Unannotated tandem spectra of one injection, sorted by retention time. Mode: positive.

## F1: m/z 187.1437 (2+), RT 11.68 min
58.0654: 532; 84.0444: 12; 88.0215: 38; 112.0756: 34; 112.0882: 14; 123.1167: 78; 124.1245: 21; 140.1434: 17; 141.1511: 100; 170.1175: 12; 187.1440: 1000

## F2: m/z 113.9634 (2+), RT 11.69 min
72.9371: 1000; 90.9476: 764; 108.9582: 118; 113.9636: 133; 131.9741: 62

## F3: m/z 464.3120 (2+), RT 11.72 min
57.0701: 46; 67.0543: 32; 69.0699: 38; 70.0651: 26; 71.0855: 40; 81.0698: 48; 83.0854: 36; 84.0807: 59; 85.1011: 23; 95.0854: 59; 97.1010: 23; 98.9841: 36; 109.1011: 35; 155.0102: 54; 214.2526: 1000; 215.2560: 955; 292.2990: 795; 310.3095: 259; 390.2759: 42

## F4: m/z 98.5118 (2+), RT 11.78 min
72.9371: 120; 75.4960: 37; 77.9987: 135; 86.5055: 21; 87.0040: 1000; 90.9477: 93; 96.0092: 112; 108.9582: 72; 113.9636: 806; 131.9741: 223

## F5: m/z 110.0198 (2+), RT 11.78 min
66.4907: 21; 72.9371: 31; 77.9987: 94; 87.0040: 1000; 87.5056: 21; 90.9476: 23; 96.0092: 189; 113.9636: 279; 131.9742: 111

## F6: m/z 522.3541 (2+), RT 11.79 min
60.0809: 59; 86.0963: 195; 104.1068: 683; 124.9997: 71; 184.0731: 1000; 339.2884: 27

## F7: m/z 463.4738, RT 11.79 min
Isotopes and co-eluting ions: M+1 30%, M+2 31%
57.0701: 27; 71.0855: 23; 200.2371: 20; 214.2526: 1000

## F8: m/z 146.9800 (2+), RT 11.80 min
64.9273: 171; 105.9536: 43; 123.9643: 1000

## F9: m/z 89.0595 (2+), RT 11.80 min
55.9346: 78; 66.4907: 22; 71.9402: 22; 72.9370: 396; 74.9975: 106; 75.4960: 151; 77.9986: 114; 84.0029: 35; 84.5013: 58; 86.5055: 30; 87.0039: 1000; 89.0596: 68; 90.9476: 360; 96.0092: 125; 99.9479: 86; 108.9582: 256

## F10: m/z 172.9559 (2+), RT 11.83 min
90.9031: 505; 108.9137: 90; 131.9297: 617; 149.9403: 1000; 167.9508: 58

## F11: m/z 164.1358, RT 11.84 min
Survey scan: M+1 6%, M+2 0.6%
57.0701: 23; 72.9371: 251; 90.9476: 163; 99.9479: 51; 108.9582: 22; 113.9636: 1000; 131.9742: 423

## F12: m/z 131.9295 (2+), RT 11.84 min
62.9292: 368; 72.9371: 22; 88.0042: 61; 90.9032: 1000; 97.0095: 36; 108.9137: 202; 121.9661: 305; 126.9243: 56; 131.9297: 99; 149.9403: 188

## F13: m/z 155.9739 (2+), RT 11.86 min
58.0654: 24; 70.9578: 333; 72.9371: 107; 88.9683: 83; 90.9476: 51; 111.9843: 359; 113.9636: 38; 114.9474: 24; 129.9949: 80; 132.9581: 1000; 150.9687: 878; 155.9741: 88; 173.9847: 53

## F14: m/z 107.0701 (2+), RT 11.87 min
50.4600: 28; 52.3943: 23; 53.3519: 26; 54.1196: 24; 55.4458: 24; 56.3466: 25; 57.3568: 23; 57.6435: 27; 63.0328: 26; 63.0441: 72; 67.8815: 28; 79.0541: 44; 86.6937: 23; 89.0596: 1000; 89.8581: 27; 92.8227: 27; 103.3202: 25; 109.0284: 32

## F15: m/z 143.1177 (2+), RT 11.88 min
59.0606: 47; 71.0604: 64; 72.9371: 6; 84.0807: 34; 85.0647: 13; 96.0806: 37; 102.0913: 28; 125.1072: 240; 126.0913: 5; 132.9580: 5; 143.1178: 1000; 150.9688: 9

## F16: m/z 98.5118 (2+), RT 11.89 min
55.9346: 22; 57.0450: 86; 72.9371: 132; 75.4959: 20; 77.9986: 172; 81.0447: 23; 87.0040: 1000; 90.9477: 48; 96.0091: 191; 96.7448: 20; 107.2873: 20; 108.9581: 40; 113.9636: 709; 131.9743: 243; 190.4405: 22

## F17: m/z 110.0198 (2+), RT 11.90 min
66.4907: 21; 72.9370: 35; 77.9986: 92; 87.0040: 1000; 90.9476: 23; 96.0092: 190; 113.9636: 271; 131.9742: 122

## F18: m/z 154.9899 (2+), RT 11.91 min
72.9371: 507; 90.9476: 404; 108.9582: 65; 113.9636: 1000; 131.9613: 78; 131.9742: 475; 149.9718: 115

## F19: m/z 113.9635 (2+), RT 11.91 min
72.0444: 44; 72.9371: 1000; 90.9476: 837; 91.0010: 24; 108.9582: 132; 113.9636: 134; 131.9742: 60

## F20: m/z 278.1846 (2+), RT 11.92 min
57.0701: 27; 58.0654: 1000; 67.0543: 32; 81.0698: 270; 84.0807: 160; 85.0648: 21; 95.0855: 41; 99.0440: 135; 102.0913: 85; 115.0389: 117; 123.1167: 778; 124.1201: 31; 140.1433: 267; 142.5965: 49; 145.0493: 51; 159.0651: 270; 171.1252: 872; 171.6269: 106; 176.0916: 35; 184.1330: 44; 202.1073: 622; 203.1106: 33; 216.1227: 467; 217.1265: 35; 228.1223: 27; 242.1381: 21; 258.1694: 491; 259.1730: 39; 301.2110: 27; 324.2156: 74; 333.1531: 23; 380.2786: 51; 397.3054: 28; 416.2258: 23

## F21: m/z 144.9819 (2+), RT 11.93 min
62.9292: 157; 103.9554: 50; 121.9661: 1000

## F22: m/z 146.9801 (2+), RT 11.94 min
64.9274: 160; 105.9536: 43; 123.9643: 1000

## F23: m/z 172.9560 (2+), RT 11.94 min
90.9032: 471; 108.9137: 101; 126.9244: 21; 131.9297: 628; 149.9403: 1000; 167.9509: 61

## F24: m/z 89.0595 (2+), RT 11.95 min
55.9347: 78; 66.4908: 25; 71.9402: 26; 72.9371: 356; 74.9976: 108; 75.4960: 181; 77.9987: 113; 84.0028: 46; 84.5013: 78; 86.5057: 38; 87.0040: 1000; 89.0597: 86; 90.9476: 334; 96.0092: 150; 99.9479: 96; 108.9582: 250

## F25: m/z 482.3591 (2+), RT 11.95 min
57.0701: 44; 60.0810: 54; 62.0602: 38; 71.0855: 42; 85.1011: 32; 86.0963: 160; 95.0855: 20; 104.1069: 1000; 124.9998: 86; 184.0732: 403; 310.3098: 29; 341.3043: 159

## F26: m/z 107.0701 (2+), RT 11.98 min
53.2980: 21; 59.1775: 21; 60.0235: 23; 62.8804: 21; 63.0442: 49; 66.8179: 24; 69.7854: 23; 70.2601: 25; 73.8532: 24; 76.9819: 25; 77.2838: 26; 89.0596: 1000; 91.0541: 28; 96.4646: 24; 120.4723: 24

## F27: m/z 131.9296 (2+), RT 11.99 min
62.9292: 491; 86.0963: 25; 88.0042: 36; 90.9032: 1000; 97.0095: 34; 108.9137: 183; 121.9661: 415; 126.9243: 47; 131.9297: 112; 149.9403: 207

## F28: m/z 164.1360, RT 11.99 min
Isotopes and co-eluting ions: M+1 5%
58.0735: 20; 72.9371: 237; 89.0596: 21; 90.0631: 20; 90.9476: 145; 99.9479: 65; 108.9583: 20; 113.9636: 1000; 131.9742: 351

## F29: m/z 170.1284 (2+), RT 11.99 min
70.0651: 22; 111.0916: 171; 134.0599: 186; 152.0705: 1000

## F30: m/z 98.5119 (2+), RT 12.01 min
57.0449: 34; 72.9371: 118; 77.9987: 113; 81.0446: 35; 87.0040: 1000; 87.5056: 20; 90.9476: 104; 96.0093: 111; 108.9583: 61; 113.9636: 595; 131.9742: 238

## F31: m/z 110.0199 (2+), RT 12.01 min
66.4907: 20; 72.9371: 23; 77.9987: 92; 87.0040: 1000; 87.5061: 27; 90.9476: 27; 96.0092: 171; 113.9636: 260; 131.9742: 122

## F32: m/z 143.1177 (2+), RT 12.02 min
59.0606: 45; 71.0604: 66; 72.9371: 5; 84.0807: 34; 85.0647: 12; 96.0807: 37; 102.0914: 23; 125.1073: 242; 126.0913: 6; 132.9582: 6; 143.1179: 1000; 150.9687: 9

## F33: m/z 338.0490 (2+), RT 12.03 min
57.0700: 264; 58.0653: 417; 59.0494: 263; 59.0605: 387; 71.0370: 417; 71.5961: 200; 79.4133: 178; 81.0697: 809; 83.0491: 288; 84.0808: 245; 88.8578: 202; 95.0853: 217; 96.9952: 870; 99.5027: 191; 101.5144: 191; 103.4218: 194; 111.0917: 1000; 114.0370: 829; 114.5651: 233; 114.9057: 219; 123.1168: 459; 140.1073: 201; 148.1161: 215; 155.0894: 315; 160.0426: 893; 169.1329: 244; 182.0813: 383; 183.0847: 475; 184.4239: 243; 217.6313: 232; 225.5489: 256; 229.2051: 207; 242.1910: 208; 242.2836: 405; 256.2627: 905; 348.0635: 256

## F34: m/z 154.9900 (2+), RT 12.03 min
72.9371: 508; 90.9476: 407; 98.9841: 29; 108.9582: 59; 113.9636: 1000; 131.9613: 116; 131.9742: 507; 149.9718: 130

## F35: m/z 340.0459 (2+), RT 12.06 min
55.0545: 337; 57.0337: 147; 57.0701: 774; 58.0654: 669; 58.0733: 94; 65.8867: 82; 67.0543: 384; 69.0698: 621; 69.6133: 85; 70.0733: 108; 71.0855: 345; 73.0341: 81; 81.0699: 463; 83.0854: 664; 84.0889: 109; 84.1361: 81; 95.0855: 368; 96.0888: 123; 97.1011: 361; 98.1046: 97; 99.7725: 86; 101.5075: 80; 109.1011: 179; 121.1010: 105; 123.1168: 314; 132.0399: 89; 135.1167: 147; 136.0807: 86; 136.1195: 105; 140.1435: 501; 187.7272: 94; 192.4763: 91; 223.6651: 1000; 224.6783: 97; 298.2068: 90; 307.1873: 196

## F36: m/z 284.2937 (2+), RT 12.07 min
55.0545: 54; 57.0338: 20; 57.0701: 31; 58.0653: 29; 60.0810: 28; 67.0543: 68; 68.7701: 31; 69.0699: 98; 70.0651: 54; 81.0698: 98; 83.0854: 81; 95.0854: 120; 97.1011: 55; 109.1011: 64; 123.1166: 27; 266.2836: 1000; 284.2975: 25

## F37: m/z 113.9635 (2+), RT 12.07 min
72.0444: 50; 72.9371: 1000; 90.9476: 790; 91.0010: 45; 108.9582: 116; 113.9636: 128; 131.9742: 64

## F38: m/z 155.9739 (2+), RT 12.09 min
58.0653: 22; 70.9579: 368; 72.9371: 116; 88.9683: 83; 90.9476: 59; 111.9843: 375; 113.9636: 28; 114.9474: 28; 129.9949: 96; 132.9582: 1000; 150.9687: 952; 155.9741: 100; 173.9848: 65

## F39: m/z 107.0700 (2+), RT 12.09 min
55.3531: 24; 62.7384: 23; 62.8652: 25; 63.0442: 52; 64.9273: 43; 65.9314: 25; 70.5539: 24; 76.2733: 29; 79.0541: 25; 89.0596: 1000; 91.0541: 41; 95.7245: 29; 95.9888: 29; 104.6012: 28; 118.6323: 28

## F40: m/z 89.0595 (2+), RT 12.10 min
55.9346: 81; 58.0289: 28; 66.4908: 20; 71.9402: 26; 72.9371: 324; 74.9976: 88; 75.4960: 153; 77.9986: 108; 84.0028: 32; 84.5012: 61; 86.5056: 39; 87.0039: 1000; 89.0596: 103; 90.9476: 336; 96.0092: 135; 99.9479: 84; 108.9582: 250

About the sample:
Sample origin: Mus musculus
MS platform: Thermo Exactive Plus Orbitrap
Sample: material: bone marrow-derived macrophages; method: HILIC, positive mode; genotype: wild type; treatment: cystine starvation plus LPS; time: 9 h; chromatography: HILIC; XBridge BEH Amide (150 x 2.1mm, 2.5um)
Study: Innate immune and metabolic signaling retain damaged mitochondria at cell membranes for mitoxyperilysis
